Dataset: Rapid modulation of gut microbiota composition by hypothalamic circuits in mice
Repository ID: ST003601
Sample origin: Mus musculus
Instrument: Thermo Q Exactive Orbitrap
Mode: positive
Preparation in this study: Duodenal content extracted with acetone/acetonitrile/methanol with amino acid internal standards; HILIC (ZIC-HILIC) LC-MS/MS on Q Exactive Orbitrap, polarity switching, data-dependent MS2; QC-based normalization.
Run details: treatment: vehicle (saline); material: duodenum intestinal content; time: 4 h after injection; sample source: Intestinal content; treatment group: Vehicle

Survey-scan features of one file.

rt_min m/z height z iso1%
17.31 282.2788 7.8e4 - -
17.31 172.1331 4.7e4 - -
17.31 132.0616 3.8e4 - -
17.31 425.3365 3.4e4 - -
17.31 222.1123 3.3e4 - -
17.36 317.1928 3.7e5 - -
17.36 244.1653 1.1e5 - -
17.42 72.0809 6.4e5 1 5
17.42 372.3104 3.6e5 1 29
17.42 148.0604 3.4e5 - -
17.42 338.1818 3.1e5 - -
17.42 142.1226 1.9e5 - -
17.42 150.0761 1.3e5 - -
17.42 122.0271 1.2e5 - -
17.42 139.0502 1.1e5 - -
17.42 153.0658 1.1e5 - -
17.42 121.0839 8.3e4 - -
17.42 115.0722 7.4e4 - -
17.42 348.3104 7.3e4 - -
17.42 137.0709 6.0e4 - -
17.42 374.3260 5.1e4 - -
17.42 92.1102 4.7e4 - -
17.42 611.5427 4.7e4 - -
17.42 118.0818 4.3e4 - -
17.42 168.1131 4.3e4 - -
17.42 123.0997 4.0e4 - -
17.42 170.1175 3.9e4 - -
17.42 157.1335 3.6e4 - -
17.42 150.0914 3.4e4 - -
17.42 166.0935 3.3e4 - -
17.47 137.0458 1.6e6 - -
17.47 67.0418 4.8e5 - -
17.47 121.0648 1.7e5 - -
17.47 359.2033 7.3e4 - -
17.47 140.0705 5.6e4 - -
17.47 396.3103 5.5e4 - -
17.47 129.0740 5.3e4 - -
17.47 388.3051 5.0e4 - -
17.47 217.1545 4.4e4 - -
17.47 154.0861 4.3e4 - -
17.47 105.0699 4.3e4 - -
17.47 105.0740 4.3e4 - -
17.47 151.0866 4.3e4 - -
17.47 126.0914 4.2e4 - -
17.47 156.1019 3.3e4 - -
17.52 145.0971 3.8e4 - -
17.52 114.0796 3.7e4 - -
17.58 310.1758 1.6e5 - -
17.58 306.2787 1.1e5 - -
17.58 278.1279 8.0e4 - -
17.58 202.1549 7.5e4 - -
17.58 298.1506 6.9e4 - -
17.58 159.1240 3.3e4 - -
17.63 74.0601 1.0e6 - -
17.63 122.0844 1.0e6 - -
17.63 88.0757 1.0e6 - -
17.63 520.5087 4.8e5 1 36
17.63 284.1350 4.7e5 - -
17.63 243.1085 4.3e5 - -
17.63 129.0658 2.5e5 - -
17.63 218.1498 1.8e5 - -
17.63 306.1169 1.2e5 - -
17.63 610.5401 1.0e5 - -
17.63 134.0446 8.2e4 - -
17.63 146.0923 8.1e4 - -
17.63 132.1071 7.9e4 - -
17.63 269.1072 7.0e4 - -
17.63 300.2893 6.2e4 - -
17.63 662.5702 5.8e4 - -
17.63 169.0971 5.7e4 - -
17.63 183.0844 4.2e4 - -
17.63 310.3100 4.1e4 - -
17.68 288.2278 6.0e5 - -
17.68 270.1194 4.1e5 1 10
17.68 144.6177 1.9e5 - -
17.68 128.0818 1.6e5 - -
17.68 213.6390 1.6e5 - -
17.68 347.2032 1.3e5 - -
17.68 260.1714 1.3e5 - -
17.68 110.0600 1.3e5 - -
17.68 292.1012 9.5e4 - -
17.68 121.0841 7.0e4 - -
17.68 638.5713 6.6e4 - -
17.68 114.0760 5.2e4 - -
17.68 506.4926 4.7e4 - -
17.68 157.1084 4.2e4 - -
17.68 195.0876 3.8e4 - -
17.68 291.0324 3.6e4 - -
17.68 124.0393 3.3e4 - -
17.74 213.0981 1.7e6 1 8
17.74 235.0800 1.7e5 - -
17.74 250.1217 6.9e4 - -
17.74 186.0762 3.6e4 - -
17.74 139.0947 3.5e4 - -
17.79 289.1866 2.7e5 - -
17.79 333.1875 8.8e4 - -
17.79 303.1772 3.8e4 - -
17.79 242.1496 3.5e4 - -
17.84 206.0552 1.5e5 - -
17.84 265.0905 6.7e4 - -
